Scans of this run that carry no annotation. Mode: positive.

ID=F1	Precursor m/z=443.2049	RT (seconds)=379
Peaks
80.016(7),
142.934(8),
177.168(6),
272.251(5),
309.754(6),
352.197(5),
401.659(5),
441.227(6),
441.361(8),
443.203(100)
END

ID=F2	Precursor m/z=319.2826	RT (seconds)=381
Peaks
133.086(43),
174.990(93),
176.964(28),
203.070(74),
277.225(24),
289.160(31),
302.187(67),
316.678(41),
317.174(85),
317.204(100)
END

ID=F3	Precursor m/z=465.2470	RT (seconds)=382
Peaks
132.092(7),
365.146(9),
366.150(12),
371.156(6),
385.294(100),
386.293(14),
411.292(7),
419.200(7),
430.327(7),
460.214(7)
END

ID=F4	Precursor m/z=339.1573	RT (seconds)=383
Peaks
106.995(16),
171.113(14),
221.108(17),
268.841(13),
286.844(9),
303.305(10),
317.958(13),
321.321(8),
337.197(18),
339.157(100)
END

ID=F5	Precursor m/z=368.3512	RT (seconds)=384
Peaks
179.137(25),
213.033(23),
268.270(24),
309.187(20),
310.315(34),
326.730(23),
327.196(53),
333.335(22),
366.258(26),
368.353(100)
END

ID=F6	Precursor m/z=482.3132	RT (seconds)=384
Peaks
167.102(7),
177.110(8),
188.851(8),
281.099(7),
283.264(74),
284.268(13),
338.946(7),
453.213(7),
467.330(10),
482.315(100)
END

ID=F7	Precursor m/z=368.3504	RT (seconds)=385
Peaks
125.977(18),
213.056(18),
221.131(19),
223.074(19),
301.147(22),
327.093(21),
327.201(100),
330.200(19),
341.726(21),
368.351(89)
END

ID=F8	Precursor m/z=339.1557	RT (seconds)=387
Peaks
109.100(19),
142.936(21),
149.027(22),
186.132(18),
253.254(19),
301.138(27),
301.164(17),
324.321(14),
337.098(35),
339.153(100)
END

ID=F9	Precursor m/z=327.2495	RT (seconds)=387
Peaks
123.116(6),
135.042(10),
157.082(6),
161.092(13),
170.998(6),
199.080(6),
284.006(6),
303.149(8),
325.332(6),
327.249(100)
END

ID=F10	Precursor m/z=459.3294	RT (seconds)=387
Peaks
136.915(16),
199.088(24),
334.138(27),
371.156(18),
420.161(18),
439.356(21),
443.340(19),
457.229(17),
457.271(21),
459.329(100)
END

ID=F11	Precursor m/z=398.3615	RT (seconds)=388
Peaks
99.041(17),
185.949(18),
309.272(30),
310.308(34),
338.049(18),
341.232(24),
357.200(18),
364.006(20),
378.650(22),
398.361(100)
END

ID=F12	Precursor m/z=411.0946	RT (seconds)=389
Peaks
180.174(16),
284.915(15),
297.188(15),
332.227(15),
357.139(16),
383.186(19),
391.678(17),
395.176(16),
409.229(15),
411.090(100)
END

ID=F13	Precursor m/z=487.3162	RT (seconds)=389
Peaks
174.784(35),
254.135(39),
261.034(41),
308.956(34),
330.213(32),
365.144(49),
407.332(69),
485.290(78),
485.790(100),
487.322(77)
END

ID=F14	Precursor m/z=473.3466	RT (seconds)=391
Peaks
167.075(60),
268.172(60),
314.176(63),
317.809(63),
324.349(65),
351.144(63),
415.816(65),
424.791(58),
441.758(100),
463.257(58)
END

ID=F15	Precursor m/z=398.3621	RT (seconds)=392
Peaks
133.058(6),
177.113(6),
199.106(8),
209.127(8),
215.007(6),
264.140(6),
310.279(11),
333.182(6),
340.358(6),
398.362(100)
END

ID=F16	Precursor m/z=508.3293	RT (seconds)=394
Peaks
243.221(14),
270.946(14),
271.815(14),
309.279(26),
429.327(16),
468.795(16),
503.702(16),
506.318(14),
506.443(27),
508.332(100)
END

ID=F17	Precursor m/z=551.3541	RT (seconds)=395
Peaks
142.058(5),
199.087(5),
215.103(6),
245.140(4),
281.251(4),
298.851(5),
465.244(11),
466.245(6),
548.190(5),
551.355(100)
END

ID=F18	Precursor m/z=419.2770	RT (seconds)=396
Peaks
211.100(4),
284.257(9),
294.125(4),
323.235(4),
380.243(5),
381.245(4),
400.176(4),
416.374(8),
417.374(11),
419.277(100)
END

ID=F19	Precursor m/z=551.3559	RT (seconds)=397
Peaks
124.079(5),
155.095(5),
166.087(5),
188.102(4),
269.092(4),
287.139(4),
375.218(7),
463.686(5),
465.247(9),
551.355(100)
END

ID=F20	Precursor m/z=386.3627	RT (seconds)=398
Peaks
235.985(9),
239.262(9),
284.915(9),
297.278(29),
310.003(9),
339.210(9),
341.203(13),
343.312(9),
357.776(11),
386.361(100)
END

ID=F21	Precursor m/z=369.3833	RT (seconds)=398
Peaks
107.067(27),
141.956(9),
160.049(10),
177.123(10),
198.160(12),
261.848(9),
292.057(9),
324.327(22),
325.324(10),
369.382(100)
END

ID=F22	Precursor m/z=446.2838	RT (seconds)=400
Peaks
310.276(11),
311.982(8),
353.176(8),
362.247(11),
384.376(8),
443.279(8),
443.329(17),
443.389(15),
444.339(9),
446.283(100)
END

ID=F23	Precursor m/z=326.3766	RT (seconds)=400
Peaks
109.100(8),
186.221(16),
215.048(7),
231.138(11),
264.975(7),
276.160(7),
285.277(16),
289.177(9),
324.241(8),
326.378(100)
END

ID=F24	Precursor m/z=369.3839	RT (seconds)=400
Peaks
227.942(10),
251.172(9),
276.169(9),
310.312(9),
311.288(13),
325.185(8),
328.206(9),
334.265(9),
359.185(8),
369.382(100)
END

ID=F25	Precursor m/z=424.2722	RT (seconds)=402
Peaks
159.111(9),
232.128(7),
293.143(7),
309.275(8),
324.327(9),
381.234(7),
413.786(14),
422.283(10),
422.344(7),
424.270(100)
END

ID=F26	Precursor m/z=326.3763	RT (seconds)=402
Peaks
185.207(10),
243.134(14),
246.863(9),
249.060(15),
267.267(10),
285.283(10),
301.164(8),
311.294(9),
319.272(11),
326.376(100)
END

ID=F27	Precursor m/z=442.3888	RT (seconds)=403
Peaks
93.068(8),
218.129(7),
309.275(26),
310.280(9),
315.182(10),
327.118(7),
338.034(7),
350.004(7),
409.357(8),
442.388(100)
END

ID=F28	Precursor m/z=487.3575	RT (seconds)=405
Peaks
109.061(14),
166.087(14),
255.161(14),
301.195(15),
422.850(16),
430.401(14),
472.811(14),
485.061(18),
485.798(16),
487.357(100)
END

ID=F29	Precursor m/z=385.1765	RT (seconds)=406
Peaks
113.963(10),
215.039(8),
251.174(10),
325.181(10),
327.910(10),
341.214(9),
342.226(11),
343.208(19),
383.354(8),
385.177(100)
END

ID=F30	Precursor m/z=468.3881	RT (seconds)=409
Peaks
110.096(33),
152.057(35),
221.137(32),
283.179(39),
404.063(36),
407.339(75),
451.360(100),
452.359(66),
453.369(34),
468.384(59)
END

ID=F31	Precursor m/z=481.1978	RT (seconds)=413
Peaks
117.091(22),
161.095(22),
191.045(26),
265.257(22),
323.232(24),
384.239(23),
423.319(30),
438.147(24),
478.322(30),
481.197(100)
END

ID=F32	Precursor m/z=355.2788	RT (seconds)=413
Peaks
79.073(9),
155.033(12),
197.131(13),
251.241(11),
322.702(10),
331.307(10),
340.343(18),
353.173(9),
353.299(17),
355.281(100)
END

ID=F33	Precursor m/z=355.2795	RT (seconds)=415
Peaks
235.207(13),
330.271(10),
331.297(11),
338.342(11),
340.130(11),
340.358(11),
353.097(13),
353.260(16),
353.349(12),
355.280(100)
END

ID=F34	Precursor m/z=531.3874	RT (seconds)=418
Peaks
102.087(13),
188.102(13),
203.164(12),
249.110(15),
333.160(12),
371.712(13),
528.438(12),
529.321(25),
529.427(12),
531.386(100)
END

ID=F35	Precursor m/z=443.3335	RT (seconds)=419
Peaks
153.077(8),
191.186(7),
195.956(6),
264.923(6),
381.288(7),
381.339(6),
393.146(6),
424.325(6),
429.720(6),
443.333(100)
END

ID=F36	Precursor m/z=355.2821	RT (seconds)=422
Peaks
150.161(6),
247.207(7),
247.921(6),
278.801(6),
282.709(7),
314.186(7),
331.304(6),
341.673(6),
353.348(7),
355.280(100)
END

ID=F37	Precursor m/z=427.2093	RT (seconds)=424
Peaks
142.938(9),
202.229(10),
244.050(12),
307.276(9),
311.293(22),
403.699(9),
404.167(9),
424.435(9),
424.796(11),
427.207(100)
END

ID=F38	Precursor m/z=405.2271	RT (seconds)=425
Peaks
127.071(17),
145.043(17),
262.144(16),
283.264(18),
325.268(100),
326.273(43),
327.280(17),
384.333(19),
387.151(19),
405.224(16)
END

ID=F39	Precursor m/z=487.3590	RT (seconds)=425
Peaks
144.076(9),
289.844(9),
318.696(8),
401.292(8),
405.208(8),
427.034(7),
427.206(20),
485.275(11),
485.353(8),
487.357(100)
END

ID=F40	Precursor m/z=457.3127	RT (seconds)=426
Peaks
135.042(19),
252.979(20),
306.122(20),
332.935(18),
339.224(16),
353.355(24),
383.264(16),
394.401(16),
439.339(17),
457.312(100)
END

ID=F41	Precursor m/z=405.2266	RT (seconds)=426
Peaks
155.941(46),
254.069(36),
261.169(38),
283.298(40),
284.264(38),
293.828(39),
325.268(100),
389.307(41),
402.381(57),
405.223(37)
END

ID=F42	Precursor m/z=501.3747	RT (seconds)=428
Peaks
124.076(14),
172.974(11),
191.772(13),
267.234(12),
397.089(11),
415.808(13),
426.504(11),
498.357(14),
499.383(12),
501.375(100)
END

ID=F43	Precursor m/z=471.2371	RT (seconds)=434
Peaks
142.936(23),
263.212(15),
341.894(15),
358.246(14),
383.148(16),
389.264(18),
423.210(14),
431.231(14),
454.327(15),
471.237(100)
END

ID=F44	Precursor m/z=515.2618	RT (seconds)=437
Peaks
133.083(18),
188.108(12),
221.128(11),
243.156(10),
301.202(15),
305.329(10),
434.302(11),
460.298(10),
513.353(17),
515.261(100)
END

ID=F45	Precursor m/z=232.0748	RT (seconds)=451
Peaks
95.083(31),
102.990(23),
105.034(23),
133.097(21),
155.048(23),
176.061(22),
201.053(28),
203.074(26),
204.080(59),
232.075(100)
END

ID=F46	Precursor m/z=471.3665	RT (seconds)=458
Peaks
200.937(12),
284.267(14),
319.198(12),
348.204(13),
437.281(13),
461.408(12),
468.316(20),
469.299(21),
469.386(25),
471.360(100)
END

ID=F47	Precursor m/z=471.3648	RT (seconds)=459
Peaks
147.118(8),
263.218(9),
279.144(10),
372.073(8),
438.359(10),
439.235(12),
468.325(11),
468.813(9),
469.383(10),
471.367(100)
END

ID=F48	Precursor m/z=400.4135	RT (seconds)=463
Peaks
83.058(3),
171.131(4),
244.137(4),
266.727(3),
283.253(5),
342.833(3),
352.396(4),
382.403(26),
383.409(5),
400.414(100)
END

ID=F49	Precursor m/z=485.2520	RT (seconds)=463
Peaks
142.933(15),
145.095(16),
161.088(15),
297.833(15),
317.132(16),
442.314(14),
482.317(31),
483.316(24),
483.376(37),
485.251(100)
END

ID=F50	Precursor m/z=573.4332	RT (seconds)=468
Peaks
145.050(23),
210.112(19),
247.160(18),
313.273(18),
499.365(24),
529.285(22),
551.526(45),
553.205(19),
570.541(29),
573.429(100)
END

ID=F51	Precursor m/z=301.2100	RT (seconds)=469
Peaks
97.057(18),
122.037(18),
125.100(19),
215.199(18),
221.234(19),
240.235(18),
257.245(48),
258.250(100),
259.254(30),
301.211(85)
END

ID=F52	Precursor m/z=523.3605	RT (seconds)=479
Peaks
98.020(5),
247.135(4),
317.192(5),
340.280(5),
359.034(5),
373.333(5),
452.297(10),
485.306(5),
521.344(24),
523.358(100)
END

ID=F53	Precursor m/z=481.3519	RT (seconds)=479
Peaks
275.938(87),
283.265(85),
436.254(88),
439.129(83),
444.980(82),
452.301(90),
467.399(80),
478.361(78),
479.293(85),
479.341(100)
END

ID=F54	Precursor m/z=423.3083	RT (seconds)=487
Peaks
208.888(7),
215.001(5),
255.772(5),
288.149(5),
359.102(6),
362.083(7),
377.087(7),
418.169(6),
421.321(5),
423.311(100)
END

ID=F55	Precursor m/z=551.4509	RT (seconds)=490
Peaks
133.084(100),
215.092(30),
294.218(32),
309.192(49),
311.287(40),
313.300(52),
370.256(31),
517.847(47),
549.366(38),
551.451(82)
END

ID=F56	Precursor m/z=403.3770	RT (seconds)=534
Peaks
111.111(16),
133.081(20),
151.094(100),
173.076(17),
180.977(16),
197.220(15),
283.267(44),
284.282(28),
312.310(19),
367.325(17)
END

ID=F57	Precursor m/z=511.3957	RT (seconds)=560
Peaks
226.262(8),
242.780(6),
271.304(10),
271.803(9),
346.833(6),
369.429(7),
403.484(8),
425.468(6),
508.495(6),
509.561(100)
END

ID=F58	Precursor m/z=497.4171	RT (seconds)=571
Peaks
153.050(3),
158.961(3),
226.951(8),
251.036(3),
362.923(4),
366.970(3),
429.811(3),
450.472(3),
467.676(3),
497.417(100)
END

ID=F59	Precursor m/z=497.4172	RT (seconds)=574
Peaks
160.969(4),
226.950(13),
270.003(4),
296.095(4),
472.724(5),
487.818(4),
494.119(4),
495.273(4),
495.387(6),
497.416(100)
END

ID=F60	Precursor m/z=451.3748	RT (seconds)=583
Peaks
315.002(14),
326.772(10),
367.137(9),
381.291(9),
448.355(11),
448.690(9),
449.293(11),
449.331(9),
449.368(22),
451.374(100)
END

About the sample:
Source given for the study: Homo sapiens
MS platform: maXis
Study: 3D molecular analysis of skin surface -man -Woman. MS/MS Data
